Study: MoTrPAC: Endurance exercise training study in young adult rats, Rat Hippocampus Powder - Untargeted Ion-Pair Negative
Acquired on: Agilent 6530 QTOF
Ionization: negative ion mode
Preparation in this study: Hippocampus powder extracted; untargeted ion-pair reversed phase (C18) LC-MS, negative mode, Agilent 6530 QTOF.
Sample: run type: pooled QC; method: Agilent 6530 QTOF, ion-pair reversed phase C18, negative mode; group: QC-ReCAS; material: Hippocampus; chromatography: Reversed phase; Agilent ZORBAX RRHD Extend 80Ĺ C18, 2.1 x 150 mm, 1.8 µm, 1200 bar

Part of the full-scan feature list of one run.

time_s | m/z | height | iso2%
638 | 316.921 | 9.0e2 | -
638 | 429.152 | 8.0e2 | -
638 | 882.253 | 7.6e2 | -
638 | 685.985 | 6.4e2 | -
638 | 517.103 | 6.3e2 | -
639 | 601.009 | 1.4e3 | -
639 | 622.992 | 1.4e3 | -
639 | 571.855 | 1.1e3 | -
639 | 962.900 | 8.9e2 | -
639 | 410.145 | 6.2e2 | -
640 | 911.763 | 1.1e3 | -
640 | 826.786 | 1.1e3 | -
641 | 996.743 | 1.4e3 | -
641 | 161.915 | 7.7e2 | -
641 | 1166.700 | 7.2e2 | -
642 | 955.978 | 7.5e2 | -
642 | 1146.036 | 7.0e2 | -
642 | 1040.039 | 6.0e2 | -
643 | 828.113 | 9.6e2 | -
643 | 1038.019 | 8.8e2 | -
643 | 976.088 | 7.0e2 | -
643 | 525.033 | 6.2e2 | -
644 | 891.108 | 1.2e3 | -
644 | 401.901 | 7.7e2 | -
644 | 910.118 | 7.2e2 | -
645 | 869.127 | 9.7e2 | -
649 | 417.118 | 1.0e3 | -
649 | 505.988 | 8.1e2 | -
650 | 982.022 | 8.2e2 | -
651 | 480.115 | 6.9e2 | -
652 | 502.095 | 7.2e2 | -
659 | 316.921 | 7.4e2 | -
664 | 412.963 | 1.3e3 | -
664 | 598.180 | 5.8e2 | -
668 | 462.190 | 7.4e2 | -
671 | 187.007 | 2.0e3 | -
671 | 226.995 | 1.4e3 | -
671 | 150.998 | 6.4e2 | -
672 | 194.989 | 2.2e3 | -
672 | 132.924 | 2.1e3 | -
672 | 84.991 | 1.4e3 | -
672 | 130.992 | 9.9e2 | -
672 | 223.020 | 6.0e2 | -
672 | 1124.085 | 5.5e2 | -
673 | 241.011 | 9.7e2 | -
673 | 459.194 | 7.5e2 | -
674 | 178.977 | 1.7e3 | -
674 | 112.986 | 1.1e3 | -
674 | 443.183 | 9.1e2 | -
674 | 162.983 | 5.5e2 | -
675 | 1071.176 | 2.2e3 | -
675 | 100.934 | 1.5e3 | -
675 | 161.914 | 7.8e2 | -
676 | 1093.156 | 1.9e3 | -
676 | 377.189 | 8.4e2 | -
677 | 1115.138 | 8.4e2 | -
678 | 602.208 | 1.9e3 | -
679 | 162.998 | 6.6e2 | -
681 | 115.921 | 1.4e3 | -
681 | 656.832 | 1.3e3 | -
681 | 766.106 | 1.1e3 | -
682 | 996.741 | 2.2e3 | -
682 | 826.785 | 2.1e3 | -
682 | 59.015 | 2.0e3 | -
682 | 585.248 | 1.0e3 | -
682 | 868.062 | 6.3e2 | -
682 | 603.213 | 5.7e2 | -
683 | 1081.719 | 2.3e3 | -
683 | 741.809 | 2.1e3 | -
683 | 1166.695 | 1.8e3 | -
683 | 395.148 | 8.3e2 | -
683 | 1038.019 | 7.1e2 | -
683 | 1122.996 | 6.9e2 | -
684 | 571.853 | 1.7e3 | -
684 | 911.763 | 1.6e3 | -
684 | 486.875 | 1.6e3 | -
684 | 321.043 | 9.7e2 | -
684 | 618.205 | 8.2e2 | -
686 | 131.945 | 1.0e3 | -
687 | 327.196 | 9.2e2 | -
689 | 226.995 | 1.0e3 | -
689 | 1052.031 | 8.3e2 | -
690 | 808.120 | 1.4e3 | -
690 | 1137.009 | 8.6e2 | -
691 | 399.322 | 1.7e3 | -
691 | 919.022 | 1.2e3 | -
691 | 882.080 | 9.2e2 | -
691 | 99.926 | 6.5e2 | -
692 | 372.214 | 1.4e3 | -
692 | 967.055 | 9.5e2 | -
692 | 733.808 | 5.8e2 | -
693 | 366.265 | 2.1e3 | -
693 | 491.200 | 5.5e2 | -
695 | 231.943 | 1.1e3 | -
695 | 339.301 | 6.0e2 | -
699 | 477.184 | 1.5e3 | -
702 | 168.991 | 1.4e3 | -
707 | 465.228 | 6.6e2 | -
708 | 115.921 | 1.1e3 | -
708 | 259.001 | 9.6e2 | -
709 | 485.336 | 1.0e3 | -
709 | 357.313 | 8.3e2 | -
711 | 99.926 | 9.0e2 | -
712 | 339.303 | 1.7e3 | -
712 | 116.929 | 6.7e2 | -
713 | 340.303 | 7.0e2 | -
714 | 357.311 | 8.3e2 | -
715 | 180.990 | 9.4e2 | -
716 | 244.985 | 1.8e3 | -
716 | 343.259 | 9.5e2 | -
716 | 509.190 | 8.4e2 | -
718 | 808.598 | 1.1e3 | -
718 | 327.196 | 8.0e2 | -
718 | 276.992 | 7.0e2 | -
719 | 868.064 | 6.3e2 | -
720 | 115.921 | 9.5e2 | -
720 | 953.042 | 7.1e2 | -
720 | 513.991 | 6.0e2 | -
721 | 826.787 | 1.9e3 | -
721 | 116.928 | 7.7e2 | -
723 | 911.763 | 1.7e3 | -
723 | 1166.696 | 1.7e3 | -
723 | 551.032 | 6.1e2 | -
724 | 316.921 | 1.8e3 | -
724 | 1081.720 | 1.8e3 | -
724 | 571.854 | 1.4e3 | -
726 | 656.831 | 1.3e3 | -
726 | 667.623 | 6.3e2 | -
728 | 401.900 | 1.7e3 | -
728 | 1038.019 | 8.7e2 | -
728 | 470.261 | 5.5e2 | -
729 | 432.272 | 1.4e3 | -
729 | 730.620 | 7.7e2 | -
730 | 809.598 | 6.6e2 | -
731 | 469.028 | 1.0e3 | -
732 | 633.035 | 1.3e3 | -
732 | 554.005 | 9.4e2 | -
732 | 595.995 | 6.9e2 | -
732 | 472.004 | 6.9e2 | -
733 | 587.005 | 1.3e3 | -
733 | 636.010 | 8.4e2 | -
734 | 627.020 | 1.6e3 | -
735 | 389.242 | 1.0e3 | -
735 | 756.959 | 6.3e2 | -
736 | 545.014 | 1.7e3 | -
736 | 465.988 | 1.3e3 | -
736 | 430.328 | 1.1e3 | -
736 | 381.009 | 7.8e2 | -
736 | 662.990 | 7.6e2 | -
737 | 463.012 | 1.6e3 | -
737 | 629.995 | 1.4e3 | -
737 | 621.005 | 1.3e3 | -
737 | 547.991 | 1.2e3 | -
737 | 262.975 | 9.8e2 | -
737 | 703.003 | 8.5e2 | -
737 | 422.998 | 7.6e2 | -
738 | 505.002 | 1.1e3 | -
738 | 580.988 | 1.0e3 | -
738 | 669.005 | 1.0e3 | -
738 | 539.001 | 9.7e2 | -
738 | 583.963 | 9.2e2 | -
738 | 705.979 | 8.8e2 | -
738 | 456.998 | 8.3e2 | -
738 | 498.982 | 8.2e2 | -
738 | 623.975 | 8.0e2 | -
738 | 665.962 | 7.6e2 | -
738 | 427.354 | 7.0e2 | -
738 | 744.996 | 6.9e2 | -
738 | 632.965 | 6.8e2 | -
738 | 747.964 | 6.7e2 | -
738 | 668.940 | 5.7e2 | -
738 | 628.995 | 5.7e2 | -
739 | 541.973 | 7.7e2 | -
739 | 785.006 | 7.5e2 | -
740 | 217.004 | 7.7e2 | -
740 | 787.980 | 5.6e2 | -
741 | 243.901 | 8.1e2 | -
741 | 735.790 | 7.4e2 | -
742 | 276.992 | 8.7e2 | -
743 | 225.926 | 2.0e3 | -
743 | 984.997 | 1.2e3 | -
743 | 395.882 | 6.7e2 | -
744 | 565.836 | 6.4e2 | -
745 | 589.978 | 1.1e3 | -
745 | 918.106 | 5.8e2 | -
746 | 1003.083 | 6.2e2 | -
747 | 414.262 | 2.4e3 | -
747 | 669.010 | 9.3e2 | -
747 | 507.975 | 7.3e2 | -
747 | 243.898 | 6.6e2 | -
747 | 632.970 | 5.8e2 | -
748 | 905.749 | 7.6e2 | -
748 | 754.168 | 7.5e2 | -
748 | 727.646 | 6.8e2 | -
749 | 839.149 | 9.0e2 | -
750 | 1009.103 | 7.8e2 | -
751 | 650.812 | 6.4e2 | -
751 | 308.996 | 6.3e2 | -
752 | 826.789 | 1.0e3 | -
752 | 294.982 | 7.9e2 | -
